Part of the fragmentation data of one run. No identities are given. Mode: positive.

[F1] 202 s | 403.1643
(403.165 100);(385.194 8);(381.998 6);(371.201 8);(368.998 8);(368.005 8);(359.231 6);(355.211 6);(336.818 7);(333.192 9);(319.029 6);(307.049 10);(296.109 6);(292.105 8);(287.020 7);(268.105 7);(267.031 8);(263.957 6);(256.046 7);(252.067 8);(251.060 7);(220.096 8);(197.140 7);(192.112 8);(189.865 9);(177.011 9);(174.991 10);(174.002 8);(161.132 9);(160.138 8);(153.101 13);(147.047 7);(137.092 12);(131.001 11);(117.073 7);(86.109 8)

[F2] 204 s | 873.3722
(871.711 3);(851.630 3);(794.546 4);(781.180 4);(780.320 3);(774.439 4);(754.733 3);(737.983 4);(725.563 3);(714.175 4);(678.602 3);(671.158 3);(599.671 4);(505.905 4);(485.136 3);(465.196 6);(464.184 27);(463.184 100);(434.220 3);(434.173 11);(433.174 25);(433.128 4);(427.031 4);(355.094 5);(354.044 4);(337.094 4);(301.689 4);(300.084 6);(291.120 3);(263.066 5);(208.063 3);(190.053 4);(177.053 6);(175.048 5);(147.057 4);(146.064 4)

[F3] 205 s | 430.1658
(430.167 100);(428.285 4);(414.116 3);(408.479 4);(405.052 6);(401.136 5);(400.116 5);(394.102 4);(375.135 4);(374.448 5);(366.984 4);(366.703 4);(359.084 4);(344.672 4);(324.038 4);(322.102 4);(308.194 3);(306.937 4);(287.942 5);(276.084 4);(255.714 5);(247.192 5);(247.147 4);(228.092 4);(219.002 4);(218.124 4);(177.054 7);(174.074 4);(172.119 4);(162.057 4);(149.139 4);(147.048 28);(145.080 4);(145.030 7);(140.042 4)

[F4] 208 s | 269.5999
(268.049 5);(267.093 21);(261.094 7);(260.089 5);(258.198 7);(258.092 55);(258.066 15);(256.045 6);(256.017 6);(253.029 17);(251.078 7);(250.088 12);(249.812 7);(249.299 10);(249.085 100);(248.067 5);(240.080 74);(237.031 8);(236.005 7);(231.071 8);(229.222 10);(226.015 6);(223.143 6);(220.034 10);(208.005 7);(192.045 9);(183.003 6);(182.038 7);(177.059 27);(176.071 8);(148.061 5);(147.044 6);(145.027 6);(136.020 7);(107.087 6);(79.061 5)

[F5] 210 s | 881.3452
(878.445 4);(878.363 5);(834.285 4);(819.868 5);(748.516 4);(713.659 4);(700.166 4);(670.713 3);(667.182 4);(653.708 4);(653.134 4);(609.237 4);(582.009 5);(572.103 4);(570.105 4);(569.210 4);(546.201 3);(536.016 4);(533.637 4);(517.213 4);(507.334 4);(466.188 6);(464.182 17);(463.185 100);(463.124 7);(462.215 3);(453.160 4);(445.243 4);(441.203 16);(369.108 4);(336.102 3);(290.922 4);(275.189 4);(207.067 6);(190.050 5);(177.055 4)

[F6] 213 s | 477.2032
(475.235 10);(475.171 17);(474.303 9);(467.184 14);(466.096 12);(464.790 8);(452.547 11);(438.003 10);(435.009 8);(434.932 12);(426.029 8);(424.243 8);(348.040 11);(344.256 9);(338.148 8);(318.150 8);(311.177 8);(303.236 10);(300.141 43);(299.140 100);(285.156 8);(281.029 10);(271.150 32);(239.184 9);(238.114 8);(236.104 8);(213.993 9);(192.065 8);(185.117 10);(177.062 10);(147.050 8);(145.106 11);(136.081 8);(120.088 9);(99.061 8);(86.101 8)

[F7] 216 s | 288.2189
(288.222 100);(283.096 3);(280.938 3);(279.107 3);(271.133 2);(270.182 3);(265.080 3);(258.281 2);(256.016 2);(250.125 3);(248.998 2);(245.958 4);(237.006 3);(229.142 12);(215.150 2);(215.106 2);(209.034 3);(205.024 3);(204.890 3);(198.137 3);(165.132 2);(162.028 3);(147.035 3);(127.119 3);(123.014 2);(120.102 2);(116.065 2);(109.098 3);(85.034 23)

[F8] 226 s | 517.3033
(515.159 5);(499.291 5);(498.285 17);(482.288 3);(481.285 8);(480.281 29);(464.268 8);(463.268 29);(462.266 100);(354.175 4);(339.264 5);(338.254 10);(337.253 35);(320.246 4);(319.243 13);(303.096 5);(299.134 4);(295.209 3);(239.179 4);(229.158 4);(227.180 5);(227.146 21);(213.168 8);(211.151 4);(208.063 9);(199.153 10);(183.118 3);(178.060 7);(177.058 13);(173.131 3);(161.137 4);(147.120 10);(145.035 4);(131.092 4);(126.026 15);(123.085 3)

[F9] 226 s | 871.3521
(871.351 100);(869.323 5);(868.846 3);(866.806 4);(812.999 5);(789.456 5);(787.117 3);(733.255 5);(709.698 4);(681.692 4);(681.640 4);(667.386 3);(630.292 3);(609.438 5);(596.210 8);(595.214 4);(590.784 4);(565.320 3);(565.191 3);(565.152 3);(554.244 4);(554.230 4);(467.232 3);(457.164 4);(453.153 4);(442.033 4);(338.176 4);(331.018 4);(269.113 3);(245.076 4);(242.014 3);(177.058 7);(147.047 5);(145.100 6);(142.126 3);(126.004 3)

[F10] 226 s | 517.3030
(499.286 3);(498.283 7);(481.286 6);(480.281 32);(465.263 4);(464.271 6);(463.273 38);(462.267 100);(339.262 3);(338.260 10);(337.253 25);(320.246 6);(319.244 7);(300.129 5);(299.142 4);(274.119 3);(254.209 3);(241.199 4);(227.181 5);(227.146 13);(225.164 4);(213.169 9);(211.153 6);(209.132 10);(208.066 13);(199.150 8);(187.150 4);(185.133 4);(183.116 4);(177.058 3);(173.139 3);(171.118 6);(169.105 7);(157.103 3);(131.088 3);(126.026 21)

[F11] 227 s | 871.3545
(871.357 100);(869.401 8);(868.224 9);(867.797 7);(863.786 5);(855.306 7);(758.875 7);(735.534 6);(709.646 8);(703.020 7);(670.174 6);(628.745 6);(601.604 5);(599.110 7);(576.933 6);(565.198 9);(555.258 8);(554.284 9);(554.246 17);(536.234 8);(519.724 7);(515.929 5);(506.121 6);(492.782 8);(453.177 6);(409.187 6);(315.139 8);(303.080 8);(297.126 17);(295.084 6);(287.134 5);(257.115 6);(219.003 6);(177.053 8);(174.063 6);(163.075 6)

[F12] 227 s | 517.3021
(499.290 4);(498.290 8);(482.285 3);(481.276 10);(480.280 27);(464.276 11);(463.272 22);(463.195 3);(462.267 100);(338.257 13);(337.255 26);(319.243 9);(263.182 3);(241.196 4);(227.184 5);(227.146 15);(213.166 9);(211.149 4);(209.133 5);(208.067 12);(201.162 3);(199.152 12);(187.151 3);(185.134 8);(183.119 8);(181.109 4);(177.131 4);(177.058 3);(173.134 3);(169.104 3);(159.122 3);(157.105 3);(145.107 4);(143.087 3);(126.027 17);(119.091 3)

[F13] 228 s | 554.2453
(554.247 100);(552.324 2);(538.250 3);(537.253 2);(536.234 11);(532.198 2);(520.198 2);(519.235 7);(518.228 9);(518.172 2);(516.293 2);(514.199 2);(506.081 2);(501.224 4);(500.207 8);(487.259 2);(482.196 2);(468.158 2);(439.994 2);(398.154 2);(398.121 2);(377.386 3);(333.129 2);(307.142 2);(292.060 2);(284.056 3);(281.072 3);(264.148 2);(250.083 2);(238.004 2);(211.131 2);(198.070 2);(147.046 2);(146.061 2);(133.104 2);(84.052 2)

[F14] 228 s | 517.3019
(499.296 7);(498.291 8);(481.286 9);(480.278 39);(465.268 3);(464.270 8);(463.273 24);(462.267 100);(462.159 3);(352.161 3);(338.259 10);(337.254 20);(319.244 11);(295.242 3);(229.161 3);(228.144 3);(227.180 4);(227.147 13);(213.168 5);(211.151 3);(209.134 4);(208.066 7);(199.151 7);(197.136 3);(185.135 6);(184.129 3);(183.120 2);(177.059 10);(173.136 3);(171.121 3);(159.119 7);(157.104 5);(147.121 6);(145.109 2);(126.027 19);(119.092 3)

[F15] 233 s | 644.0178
(644.011 100);(640.994 10);(630.611 11);(626.159 9);(590.372 9);(579.201 11);(554.964 9);(514.780 10);(498.260 38);(481.255 11);(468.239 14);(446.196 9);(436.145 9);(430.311 9);(415.828 12);(415.316 11);(412.283 14);(412.198 9);(389.213 9);(363.182 9);(348.953 9);(340.128 9);(322.221 15);(319.252 19);(307.025 11);(305.191 17);(275.179 13);(267.220 9);(234.105 10);(221.075 11);(215.142 9);(178.086 11);(145.032 13);(143.110 12);(126.056 10);(110.084 11)

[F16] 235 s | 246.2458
(246.246 100);(235.085 4);(228.239 7);(228.202 9);(223.033 5);(204.094 6);(189.101 7);(184.092 7);(183.072 6);(183.019 4);(172.139 5);(124.092 10);(107.090 5);(85.105 7)

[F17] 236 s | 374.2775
(356.267 39);(355.264 100);(353.033 6);(349.004 4);(340.001 5);(338.999 8);(338.248 6);(337.250 10);(332.891 4);(319.237 6);(307.184 5);(261.183 6);(249.091 4);(247.168 8);(245.159 5);(240.131 4);(223.111 5);(221.154 5);(213.168 8);(211.156 5);(203.139 6);(189.125 4);(187.144 4);(175.156 5);(172.093 4);(171.133 5);(169.061 4);(157.104 4);(145.100 9);(135.117 5);(131.090 5);(121.104 6);(119.086 4);(112.091 4);(107.090 5);(79.060 5)

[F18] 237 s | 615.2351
(615.240 49);(572.766 6);(543.067 6);(520.072 6);(492.269 11);(484.303 6);(466.167 7);(440.194 9);(439.188 42);(422.164 7);(411.063 7);(405.090 6);(400.199 6);(398.999 6);(365.108 7);(325.106 6);(323.718 7);(323.089 12);(315.131 13);(267.077 6);(266.200 7);(264.016 7);(253.208 6);(246.924 7);(245.082 6);(232.076 6);(215.091 7);(213.036 6);(201.141 11);(186.089 6);(178.052 7);(177.058 100);(168.111 6);(147.046 9);(145.925 8);(145.032 15)

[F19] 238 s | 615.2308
(615.231 100);(611.689 11);(588.495 9);(585.201 12);(558.011 10);(547.126 14);(534.795 9);(533.894 10);(532.052 9);(524.710 10);(488.085 10);(480.176 10);(460.265 9);(453.056 10);(439.181 53);(436.993 9);(422.161 11);(398.197 9);(363.190 10);(346.095 12);(345.163 11);(334.170 12);(333.257 9);(331.178 10);(329.760 12);(324.035 10);(304.090 9);(298.104 9);(268.896 10);(256.063 9);(201.059 10);(178.062 11);(177.057 75);(177.018 15);(164.080 8);(145.031 13)

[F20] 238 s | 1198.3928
(1198.388 100);(1196.057 10);(1194.380 11);(1170.399 11);(1163.291 10);(1162.638 9);(1122.489 11);(1081.316 12);(1039.767 11);(998.505 11);(998.191 10);(940.793 17);(939.937 11);(936.953 10);(922.375 10);(869.227 11);(841.251 9);(755.778 10);(752.160 14);(699.154 12);(625.129 12);(622.950 10);(607.072 10);(592.916 10);(564.558 13);(542.221 10);(474.176 9);(422.138 10);(398.143 8);(354.182 9);(324.315 10);(305.109 13);(270.091 8);(208.075 11);(197.117 17);(145.051 9)

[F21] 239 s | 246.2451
(246.244 100);(228.231 8);(228.194 6);(221.150 9);(210.185 8);(203.238 10);(201.006 7);(197.050 6);(196.027 5);(191.032 12);(184.070 8);(182.042 8);(130.068 9);(122.107 6);(88.079 6)

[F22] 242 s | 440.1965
(438.244 8);(437.174 3);(426.181 3);(425.217 3);(421.343 3);(419.134 4);(352.093 4);(352.038 4);(351.089 30);(338.995 3);(327.106 4);(323.101 4);(319.063 10);(308.060 5);(301.126 3);(278.023 4);(276.046 4);(266.084 5);(262.068 4);(253.086 4);(207.108 4);(205.060 5);(200.941 4);(184.021 4);(178.061 5);(177.058 100);(175.130 3);(173.096 3);(149.065 7);(147.046 3);(146.035 7);(145.029 13);(144.991 3);(135.122 4);(135.013 3);(117.036 5)

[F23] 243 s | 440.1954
(438.255 7);(422.271 6);(394.131 5);(392.177 6);(382.168 6);(378.319 5);(359.093 5);(352.088 5);(351.090 5);(325.108 15);(310.113 5);(307.099 8);(293.088 9);(274.178 7);(263.123 7);(253.043 5);(238.101 6);(228.993 5);(220.160 6);(214.173 5);(178.065 11);(177.058 100);(177.005 7);(174.075 5);(151.074 5);(148.051 6);(147.049 8);(146.034 7);(145.033 10);(138.095 5);(137.109 5);(130.047 5);(117.037 5);(115.080 5);(106.047 7);(84.088 7)

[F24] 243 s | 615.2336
(615.235 47);(607.722 5);(594.211 6);(573.142 5);(557.727 6);(557.673 5);(552.250 5);(524.723 5);(507.189 5);(466.200 6);(465.167 10);(440.191 8);(440.110 8);(439.356 5);(439.184 38);(423.177 7);(401.308 7);(393.986 10);(326.253 6);(323.083 12);(297.052 5);(294.940 6);(291.068 5);(281.224 6);(253.205 7);(241.103 5);(229.925 5);(202.065 6);(197.130 5);(178.062 8);(177.059 100);(170.205 6);(149.063 6);(147.123 6);(146.038 13);(145.031 29)

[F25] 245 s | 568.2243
(568.225 92);(566.434 19);(566.262 12);(565.419 17);(565.355 27);(550.234 38);(529.208 15);(506.291 48);(490.306 12);(489.275 19);(488.268 80);(472.271 13);(470.259 100);(470.133 12);(464.930 15);(453.253 20);(452.244 34);(444.278 11);(432.291 11);(430.303 11);(429.666 14);(427.275 13);(426.270 12);(408.261 19);(407.223 11);(373.258 17);(355.265 26);(345.027 15);(343.062 14);(284.065 11);(283.025 12);(242.079 11);(239.186 19);(220.989 11);(188.092 17);(99.993 11)

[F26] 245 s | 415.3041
(415.301 100);(413.312 15);(413.229 11);(406.961 12);(365.115 12);(346.143 12);(339.272 40);(339.227 14);(317.753 24);(269.023 12);(257.179 14);(249.225 12);(245.193 11);(215.181 31);(213.166 21);(202.158 20);(201.165 46);(199.146 13);(191.180 11);(189.164 16);(187.152 21);(183.116 19);(175.153 19);(173.137 15);(163.113 13);(161.136 17);(158.081 11);(145.108 25);(140.083 12);(135.081 17);(133.107 25);(125.016 13);(121.105 30);(96.097 11);(95.094 12);(76.049 16)

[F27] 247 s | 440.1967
(440.195 5);(360.898 2);(351.087 5);(326.109 2);(325.110 7);(309.073 2);(308.070 3);(307.106 4);(293.043 2);(292.077 2);(291.134 8);(270.122 2);(265.090 3);(178.060 10);(177.058 100);(149.061 4);(145.030 20);(134.038 2);(117.035 3)

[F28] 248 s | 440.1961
(422.168 3);(352.092 2);(351.088 7);(325.107 3);(314.862 2);(309.075 3);(308.069 11);(297.123 2);(178.059 11);(177.057 100);(177.025 2);(149.063 5);(145.031 24);(137.066 2);(134.043 2);(117.037 5)

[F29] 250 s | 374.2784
(374.281 20);(356.268 33);(355.265 100);(345.363 6);(337.251 18);(261.186 6);(248.172 6);(247.174 22);(239.180 6);(235.168 10);(229.158 9);(214.165 5);(211.150 32);(201.168 10);(199.152 6);(187.150 13);(183.118 9);(173.136 5);(171.116 5);(169.103 9);(167.146 5);(161.137 18);(159.124 15);(148.125 5);(147.120 20);(145.104 9);(141.095 5);(135.119 6);(133.101 10);(131.090 6);(121.105 6);(119.090 20);(107.088 9);(96.095 6);(95.089 7);(79.061 5)

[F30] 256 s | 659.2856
(642.117 5);(630.695 5);(615.236 7);(527.296 5);(512.786 6);(500.074 5);(476.004 5);(459.502 8);(456.657 5);(449.472 6);(440.167 5);(382.057 5);(380.107 9);(352.085 8);(351.091 9);(325.106 7);(310.097 5);(308.069 9);(305.978 5);(297.103 5);(291.144 6);(290.064 5);(237.089 6);(196.044 5);(187.041 8);(180.030 4);(178.054 7);(177.058 100);(177.024 5);(149.034 5);(145.034 23);(124.084 9);(117.033 8);(110.077 4);(89.043 4);(88.043 5)

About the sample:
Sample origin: Homo sapiens
MS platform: impact
This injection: method: C18 reverse phase, ESI positive, Maxis Impact HD; material: feces; time: day 12; clinical group: healthy; extract: ethanol-water (9:1)
Title: Malawi Legume Study
